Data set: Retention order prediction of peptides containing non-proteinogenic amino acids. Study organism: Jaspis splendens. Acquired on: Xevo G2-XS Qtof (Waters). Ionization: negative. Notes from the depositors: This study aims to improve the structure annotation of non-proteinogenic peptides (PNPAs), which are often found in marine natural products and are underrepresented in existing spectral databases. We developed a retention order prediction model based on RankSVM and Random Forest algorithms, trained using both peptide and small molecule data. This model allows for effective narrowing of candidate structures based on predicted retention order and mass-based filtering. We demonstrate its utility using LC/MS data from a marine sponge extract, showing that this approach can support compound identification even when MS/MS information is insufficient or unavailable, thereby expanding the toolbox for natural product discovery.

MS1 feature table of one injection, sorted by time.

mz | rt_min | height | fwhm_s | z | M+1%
1206.806 | 10.91 | 2.5e2 | 6 | - | -
1252.808 | 10.91 | 2.5e2 | 2 | - | -
329.048 | 10.93 | 5.4e2 | 2 | - | -
447.091 | 10.93 | 5.3e2 | 3 | - | -
1252.832 | 10.93 | 3.4e2 | 2 | - | -
202.858 | 10.93 | 2.6e2 | 3 | - | -
383.705 | 10.93 | 2.4e2 | 2 | - | -
115.916 | 10.93 | 2.3e2 | 4 | - | -
1306.748 | 10.93 | 5.7e2 | 4 | - | -
1239.823 | 10.93 | 5.2e2 | 3 | - | -
234.815 | 10.93 | 2.3e2 | 2 | - | -
198.866 | 10.93 | 2.2e2 | 2 | - | -
201.856 | 10.93 | 4.7e2 | 3 | - | -
1205.788 | 10.93 | 4.7e2 | 2 | - | -
637.142 | 10.93 | 2.8e2 | 1 | - | -
447.083 | 10.93 | 3.0e2 | 2 | - | -
1206.820 | 10.93 | 2.7e2 | 3 | - | -
1134.747 | 10.93 | 2.6e2 | 4 | - | -
1240.852 | 10.93 | 2.4e2 | 1 | - | -
447.099 | 10.93 | 2.3e2 | 3 | - | -
1238.877 | 10.94 | 2.9e2 | 1 | - | -
1292.846 | 10.94 | 2.8e2 | 1 | - | -
228.852 | 10.94 | 2.7e2 | 3 | - | -
1189.747 | 10.94 | 2.3e2 | 1 | - | -
144.921 | 10.94 | 5.4e2 | 3 | - | -
1234.842 | 10.94 | 4.0e2 | 1 | - | -
326.184 | 10.94 | 3.2e2 | 1 | - | -
1251.827 | 10.94 | 2.8e2 | 2 | - | -
199.854 | 10.94 | 5.8e2 | 4 | - | -
202.855 | 10.94 | 2.5e2 | 1 | - | -
637.153 | 10.94 | 4.4e2 | 2 | 1 | 35
339.199 | 10.94 | 4.0e2 | 1 | - | -
234.822 | 10.94 | 2.5e2 | 1 | - | -
299.256 | 10.94 | 2.2e2 | 1 | - | -
99.928 | 10.94 | 5.1e2 | 3 | - | -
117.934 | 10.94 | 2.9e2 | 1 | - | -
1205.769 | 10.94 | 2.6e2 | 1 | - | -
1189.841 | 10.94 | 2.9e2 | 1 | - | -
1239.789 | 10.94 | 2.6e2 | 2 | - | -
638.152 | 10.94 | 2.2e2 | 1 | - | -
1250.879 | 10.95 | 2.8e2 | 1 | - | -
1317.799 | 10.95 | 2.9e2 | 2 | - | -
311.167 | 10.95 | 2.5e2 | 1 | - | -
201.858 | 10.95 | 3.9e2 | 1 | - | -
1307.768 | 10.95 | 3.2e2 | 0 | - | -
297.247 | 10.95 | 2.2e2 | 2 | - | -
117.925 | 10.95 | 3.1e2 | 1 | - | -
1346.769 | 10.95 | 2.5e2 | 1 | - | -
1204.787 | 10.96 | 4.6e2 | 1 | - | -
101.940 | 10.96 | 3.8e2 | 1 | - | -
1251.808 | 10.96 | 3.0e2 | 1 | - | -
98.939 | 10.96 | 3.0e2 | 1 | - | -
1321.811 | 10.96 | 2.2e2 | 0 | - | -
1250.778 | 10.96 | 4.1e2 | 0 | - | -
277.181 | 10.96 | 2.2e2 | 1 | - | -
201.854 | 10.96 | 3.4e2 | 1 | - | -
1235.845 | 10.96 | 3.0e2 | 2 | - | -
339.195 | 10.96 | 2.9e2 | 1 | - | -
1201.974 | 10.96 | 2.7e2 | 1 | - | -
228.856 | 10.96 | 3.0e2 | 1 | - | -
1263.816 | 10.96 | 2.7e2 | 2 | 1 | 43
202.862 | 10.96 | 2.8e2 | 1 | - | -
1249.796 | 10.96 | 2.6e2 | 1 | - | -
1323.716 | 10.96 | 2.4e2 | 1 | - | -
485.280 | 10.97 | 5.9e2 | 1 | - | -
1239.803 | 10.97 | 5.0e2 | 2 | - | -
1190.768 | 10.97 | 3.1e2 | 0 | - | -
713.188 | 10.97 | 3.2e2 | 2 | - | -
1322.762 | 10.97 | 2.8e2 | 1 | - | -
202.855 | 10.97 | 2.6e2 | 1 | - | -
486.297 | 10.97 | 2.2e2 | 2 | - | -
216.853 | 10.97 | 4.6e2 | 3 | - | -
1234.830 | 10.97 | 4.6e2 | 1 | - | -
199.854 | 10.97 | 3.9e2 | 1 | - | -
1240.800 | 10.97 | 3.1e2 | 1 | - | -
485.298 | 10.98 | 4.1e2 | 1 | - | -
115.928 | 10.98 | 2.5e2 | 1 | - | -
102.934 | 10.98 | 3.2e2 | 1 | - | -
1250.800 | 10.98 | 4.3e2 | 1 | - | -
1321.752 | 10.98 | 3.9e2 | 1 | - | -
299.261 | 10.98 | 2.5e2 | 1 | - | -
112.984 | 10.98 | 2.4e2 | 1 | - | -
199.848 | 10.98 | 3.8e2 | 3 | - | -
1234.859 | 10.98 | 2.4e2 | 2 | - | -
1134.735 | 10.98 | 2.3e2 | 1 | - | -
637.165 | 10.98 | 2.3e2 | 1 | - | -
1088.724 | 10.99 | 4.6e2 | 1 | - | -
101.939 | 10.99 | 2.8e2 | 1 | - | -
228.844 | 10.99 | 2.5e2 | 1 | - | -
1321.803 | 10.99 | 3.0e2 | 0 | - | -
198.864 | 10.99 | 2.9e2 | 1 | - | -
1090.749 | 10.99 | 2.8e2 | 2 | - | -
98.935 | 10.99 | 2.3e2 | 1 | - | -
1264.834 | 10.99 | 2.3e2 | 0 | - | -
297.247 | 10.99 | 2.2e2 | 1 | - | -
1238.841 | 10.99 | 4.0e2 | 2 | - | -
1235.823 | 10.99 | 3.7e2 | 3 | - | -
199.862 | 10.99 | 2.9e2 | 1 | - | -
485.291 | 10.99 | 5.0e2 | 1 | - | -
144.918 | 10.99 | 4.4e2 | 1 | - | -
